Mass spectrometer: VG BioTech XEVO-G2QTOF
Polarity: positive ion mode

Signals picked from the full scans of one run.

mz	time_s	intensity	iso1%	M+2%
164.040	213	3.0e2	-	-
130.966	213	6.2e2	-	-
355.100	213	4.4e2	-	-
186.956	213	4.1e2	-	-
337.095	213	4.0e2	-	-
571.686	213	4.3e2	-	-
203.139	214	4.1e2	-	-
164.042	214	3.8e2	-	-
175.150	214	3.4e2	-	-
337.088	214	4.4e2	-	-
355.106	214	4.3e2	-	-
128.951	215	4.6e2	-	-
345.132	215	3.4e2	-	-
571.180	215	4.4e2	81	-
345.137	216	3.3e2	-	-
571.687	216	3.9e2	-	-
110.021	216	4.0e2	-	-
236.180	216	5.0e2	-	-
224.166	216	4.8e2	-	-
111.020	216	6.6e2	-	-
355.098	217	3.9e2	-	-
571.185	217	3.7e2	-	-
224.166	218	6.0e2	-	-
494.582	218	3.8e2	-	-
224.163	218	5.5e2	-	-
485.596	218	3.6e2	-	-
355.102	218	4.5e2	-	-
494.083	218	3.3e2	-	-
493.590	219	8.1e2	47	-
666.224	220	3.3e2	63	-
465.101	221	6.4e2	-	-
169.978	221	3.2e2	-	-
918.268	221	3.1e2	-	-
935.229	222	8.1e2	31	18
445.105	222	3.1e2	-	-
914.226	222	3.0e2	-	-
465.104	223	4.8e2	-	-
526.618	223	4.4e2	-	-
527.608	223	3.3e2	53	-
936.248	223	3.9e2	-	-
527.115	223	3.2e2	-	-
128.950	224	3.9e2	-	-
186.957	224	3.3e2	-	-
526.618	224	4.4e2	-	-
935.272	224	5.9e2	22	-
526.608	224	3.8e2	-	-
535.614	224	3.0e2	-	-
445.105	224	3.1e2	-	-
527.618	224	3.6e2	72	-
612.156	224	3.1e2	-	-
935.288	225	3.8e2	-	-
935.243	225	6.0e2	-	-
611.157	225	8.5e2	-	-
433.147	226	8.3e2	-	-
433.138	226	6.5e2	26	15
919.235	226	4.4e2	-	-
919.264	226	4.8e2	-	-
440.242	226	3.3e2	-	-
935.272	226	4.7e2	-	-
130.965	226	4.0e2	-	-
169.978	226	3.3e2	-	-
177.057	226	3.1e2	-	-
412.220	227	7.3e2	-	-
934.222	227	5.5e2	-	-
572.270	227	5.9e2	29	-
361.094	227	3.4e2	-	-
128.952	228	3.2e2	-	-
347.110	228	3.3e2	-	-
197.124	228	3.1e2	-	-
918.249	228	6.3e2	-	-
572.262	229	3.4e2	41	-
171.992	229	3.3e2	-	-
183.102	229	3.4e2	-	-
197.117	229	5.2e2	-	-
935.258	229	3.2e2	-	-
934.236	229	3.9e2	-	-
171.990	229	3.3e2	-	-
130.966	229	6.8e2	-	-
651.231	229	5.7e2	-	-
169.977	229	5.2e2	-	-
284.122	230	5.3e2	-	-
918.259	230	4.8e2	-	-
225.149	230	3.5e2	-	-
284.128	230	7.8e2	-	-
651.235	230	4.0e2	-	-
186.956	230	4.4e2	-	-
446.183	231	3.1e2	-	-
572.271	231	6.1e2	35	-
517.129	231	3.1e2	-	-
128.950	231	4.2e2	-	-
650.235	231	6.4e2	-	-
225.146	232	5.1e2	-	-
224.165	232	8.0e2	-	-
325.074	232	3.3e2	-	-
171.992	232	3.4e2	-	-
572.278	232	4.5e2	-	-
917.255	232	4.7e2	-	-
225.151	232	6.3e2	23	-
932.231	232	6.2e2	84	57
933.269	232	5.8e2	37	-
224.162	233	7.0e2	-	-
225.147	233	5.9e2	-	-
650.204	233	4.2e2	-	-
177.056	233	7.7e2	-	-
207.137	233	4.2e2	-	-
186.958	233	5.1e2	-	-
207.140	233	4.3e2	-	-
147.042	233	3.5e2	-	-
581.170	233	3.1e2	-	-
916.266	234	3.2e2	-	-
186.955	234	4.0e2	-	-
932.230	234	3.5e2	50	-
649.119	234	3.3e2	-	-
650.225	234	4.2e2	-	-
325.057	234	3.4e2	-	-
511.203	234	3.2e2	-	-
581.182	235	3.2e2	-	-
343.081	235	4.0e2	-	-
130.968	235	4.5e2	-	-
535.139	235	4.3e2	-	-
511.196	235	3.6e2	-	-
649.127	235	3.1e2	-	-
483.200	235	5.0e2	-	-
932.246	235	3.5e2	49	-
301.037	235	3.1e2	-	-
563.162	235	4.8e2	-	-
449.105	236	5.9e2	-	-
916.229	236	3.3e2	-	-
169.977	236	3.2e2	-	-
916.263	236	3.2e2	-	-
449.111	236	3.8e2	-	-
363.142	236	3.4e2	-	-
128.953	236	3.0e2	-	-
370.244	237	3.7e2	-	-
191.144	237	4.4e2	-	-
209.155	237	4.0e2	-	-
163.134	237	3.0e2	-	-
613.157	237	4.3e2	-	-
932.239	237	4.8e2	-	-
111.020	237	6.3e2	-	-
128.950	237	5.1e2	-	-
169.980	237	4.4e2	-	-
947.272	238	4.5e2	-	-
158.005	238	3.1e2	-	-
207.138	238	4.0e2	-	-
171.993	238	3.9e2	-	-
130.966	238	5.6e2	-	-
344.145	238	6.8e2	-	-
834.278	238	3.2e2	47	-
974.257	239	3.5e2	55	-
207.136	239	3.2e2	-	-
343.086	239	3.0e2	-	-
932.227	240	3.6e2	-	-
206.081	240	3.7e2	-	-
836.289	240	3.7e2	-	-
343.083	240	3.1e2	-	-
611.172	240	4.4e2	-	-
209.153	240	3.9e2	-	-
182.988	240	3.2e2	-	-
219.103	241	6.3e2	-	-
582.153	241	8.2e2	21	-
186.956	241	4.5e2	-	-
169.977	241	3.6e2	-	-
652.244	241	3.3e2	-	-
917.150	242	3.8e2	-	-
733.522	242	3.6e2	-	-
303.057	242	3.2e2	-	-
778.248	242	3.5e2	-	-
733.726	242	5.8e2	-	-
734.323	242	3.5e2	-	-
733.931	242	5.3e2	-	-
734.125	242	4.3e2	-	-
572.279	242	3.4e2	17	-
163.039	243	5.7e2	-	-
733.921	243	6.2e2	-	-
112.018	243	3.2e2	-	-
226.182	243	7.2e2	-	-
128.951	243	4.0e2	-	-
169.976	243	3.3e2	-	-
305.051	243	3.1e2	-	-
226.177	244	6.0e2	-	-
128.953	244	3.6e2	-	-
272.541	244	5.0e2	-	-
289.073	244	5.5e2	31	-
518.016	244	3.2e2	-	-
186.951	244	3.1e2	-	-
779.287	244	3.2e2	-	-
503.059	245	8.2e2	-	-
305.056	245	8.0e2	-	-
302.039	245	4.9e2	-	-
289.069	245	4.8e2	-	-
301.036	245	4.5e2	-	-
899.233	246	3.2e2	-	-
191.143	246	3.0e2	-	-
289.062	246	5.3e2	-	-
447.084	246	3.7e2	-	-
182.982	246	3.4e2	-	-
447.096	247	5.1e2	-	-
448.099	247	8.3e2	-	-
447.090	248	6.9e2	-	-
182.986	248	3.8e2	-	-
950.127	248	3.7e2	71	-
466.103	248	3.2e2	-	-
898.239	248	6.0e2	-	-
898.225	248	7.0e2	-	-
899.213	248	3.2e2	-	-
644.173	248	3.1e2	-	-
186.956	249	3.0e2	-	-
625.164	249	8.4e2	-	-
285.040	249	4.6e2	-	-
626.157	249	3.0e2	-	-
130.966	250	5.2e2	-	-
613.199	251	5.6e2	-	-
625.156	252	4.9e2	-	-
581.201	252	4.6e2	-	-
595.169	252	6.5e2	-	-
581.216	252	5.0e2	-	-
315.136	252	3.8e2	-	-
613.189	252	5.7e2	-	-
596.171	252	3.3e2	-	-
186.956	253	4.6e2	-	-
158.004	253	3.0e2	-	-
163.038	253	5.0e2	-	-
111.020	254	7.0e2	-	-
128.951	254	4.0e2	-	-
303.051	254	8.3e2	-	-
625.172	254	6.6e2	-	-
112.018	254	3.7e2	-	-
625.159	254	3.5e2	43	-
552.110	255	5.6e2	-	-
169.977	255	3.9e2	-	-
197.121	255	4.0e2	-	-
581.195	255	3.6e2	-	-
1173.372	256	3.7e2	-	-
197.117	256	4.0e2	-	-
151.114	256	6.0e2	-	-
581.210	256	3.3e2	-	-
547.220	257	8.4e2	-	-
493.188	257	3.4e2	-	-
591.156	257	7.2e2	20	-
210.157	257	7.3e2	-	-
151.111	257	7.0e2	-	-
611.180	257	6.1e2	21	-
483.203	257	5.0e2	37	-
303.049	257	4.3e2	-	-
630.179	257	3.8e2	-	-
834.281	257	3.1e2	-	-
1173.377	257	6.8e2	56	-
237.148	257	3.5e2	-	-
548.224	257	3.6e2	-	-
547.210	257	6.3e2	-	-
287.054	257	4.4e2	-	-
763.156	257	3.2e2	-	-
1173.403	258	4.6e2	-	-
551.111	258	3.0e2	-	-
579.185	258	6.4e2	-	-
1173.388	258	3.2e2	-	-
530.202	258	4.1e2	-	-
530.208	259	4.7e2	-	-
110.019	259	4.4e2	-	-
137.097	259	6.2e2	-	-
112.018	260	3.0e2	-	-
650.224	260	5.5e2	-	-
483.200	260	4.4e2	-	-
169.978	260	3.5e2	-	-
529.204	261	3.2e2	-	-
186.957	261	3.4e2	-	-
141.090	261	5.5e2	-	-
371.208	261	4.8e2	-	-
627.175	262	5.7e2	-	-
409.165	262	6.0e2	-	-
287.056	262	7.9e2	-	-
371.202	263	4.0e2	-	-
409.160	263	3.9e2	-	-
450.118	263	3.0e2	-	-
112.018	263	3.2e2	-	-
581.208	263	3.9e2	-	-
133.099	264	4.5e2	-	-
579.183	264	3.1e2	-	-
317.071	264	3.4e2	-	-
479.123	265	4.4e2	-	-
606.258	265	4.5e2	-	-
450.107	265	3.4e2	16	-
110.019	265	5.9e2	-	-
930.917	265	3.5e2	-	-
317.065	265	7.0e2	-	-
479.120	265	4.8e2	-	-
141.958	265	3.0e2	-	-
169.977	265	4.4e2	-	-
745.129	265	4.1e2	-	-
835.264	266	6.7e2	-	-
744.939	266	6.0e2	-	-
745.140	266	4.2e2	-	-
745.331	266	3.0e2	-	-
931.165	266	3.3e2	-	-
409.163	266	4.3e2	-	-
744.742	266	6.8e2	-	-
409.156	266	4.3e2	-	-
745.152	266	4.0e2	-	-
416.266	266	3.1e2	-	-
182.986	266	3.4e2	-	-
816.259	267	4.2e2	-	-
649.235	267	4.5e2	-	-
610.170	267	3.4e2	-	-
416.256	267	3.4e2	-	-
930.910	267	3.3e2	-	-
744.933	267	4.4e2	-	-
745.343	267	3.3e2	-	-
210.159	267	3.1e2	-	-
609.163	267	8.5e2	-	-
745.133	267	3.9e2	-	-
449.096	268	4.1e2	-	-
110.021	268	3.8e2	-	-
606.271	268	3.6e2	-	-
605.260	268	3.6e2	-	-
128.950	269	4.2e2	-	-
285.626	269	3.4e2	-	-
130.966	269	6.7e2	-	-
609.157	269	3.7e2	-	-
589.266	269	3.4e2	-	-
294.630	269	3.4e2	-	-
141.091	269	4.4e2	-	-
163.039	269	3.5e2	-	-
588.258	269	5.3e2	-	-
409.156	270	5.2e2	-	-
606.261	270	4.4e2	-	-
837.304	270	3.6e2	-	-
650.235	270	3.1e2	-	-
435.120	270	5.2e2	-	-
171.994	270	3.8e2	-	-
631.214	271	5.0e2	-	-
650.208	271	3.7e2	-	-
271.056	271	4.3e2	-	-
637.265	271	3.2e2	-	-
631.194	271	4.1e2	-	-
210.159	271	3.0e2	-	-
211.134	271	3.0e2	-	-
149.132	271	4.4e2	-	-
134.104	272	4.9e2	-	-
211.167	272	4.0e2	22	-
416.270	272	5.9e2	-	-
411.171	273	3.4e2	-	-
169.975	273	4.2e2	-	-
416.262	273	7.2e2	-	-
111.020	273	8.5e2	-	-
409.152	273	3.3e2	-	-
465.127	273	3.4e2	-	-
409.168	274	4.3e2	-	-
649.223	274	3.5e2	-	-
433.123	274	4.3e2	-	-
186.956	274	3.6e2	-	-
301.070	275	4.1e2	-	-
648.217	275	4.0e2	-	-
706.232	275	5.2e2	-	-
169.978	275	4.5e2	-	-
465.136	275	3.1e2	-	-
535.112	275	3.4e2	-	-
705.246	276	3.7e2	-	-
163.038	277	3.4e2	-	-
449.109	277	4.5e2	-	-
110.020	277	6.7e2	-	-
112.018	277	5.5e2	-	-
625.154	277	3.1e2	-	-
154.989	277	3.8e2	-	-
625.163	277	3.8e2	-	-
110.021	277	4.2e2	-	-
630.188	278	5.0e2	-	-
778.251	278	4.5e2	-	-
625.171	278	3.2e2	-	-
633.232	278	4.2e2	-	-
650.202	278	3.0e2	-	-
186.956	279	4.1e2	-	-
650.230	279	7.3e2	39	-
634.217	280	8.0e2	-	-
777.246	280	5.0e2	-	-
650.221	280	7.4e2	-	-
631.198	280	5.8e2	-	-
191.143	280	4.9e2	-	-
509.180	280	3.2e2	-	-
634.227	280	3.7e2	-	-
186.958	280	3.4e2	-	-
590.279	280	3.2e2	-	-
648.198	281	5.1e2	-	-
836.274	282	3.3e2	-	-
545.198	283	3.6e2	-	-
527.193	283	4.0e2	-	-
609.163	283	3.9e2	-	-
643.173	283	4.0e2	-	-
834.278	283	8.1e2	-	-
877.970	283	4.3e2	-	-
163.041	283	3.5e2	-	-
878.366	284	3.3e2	-	-
545.205	284	3.0e2	-	-
630.201	284	7.6e2	-	-
877.573	284	3.9e2	-	-
731.646	284	3.2e2	-	-
211.126	284	3.4e2	-	-
620.260	284	3.3e2	-	-
877.981	284	5.0e2	-	-
186.955	284	4.8e2	-	-
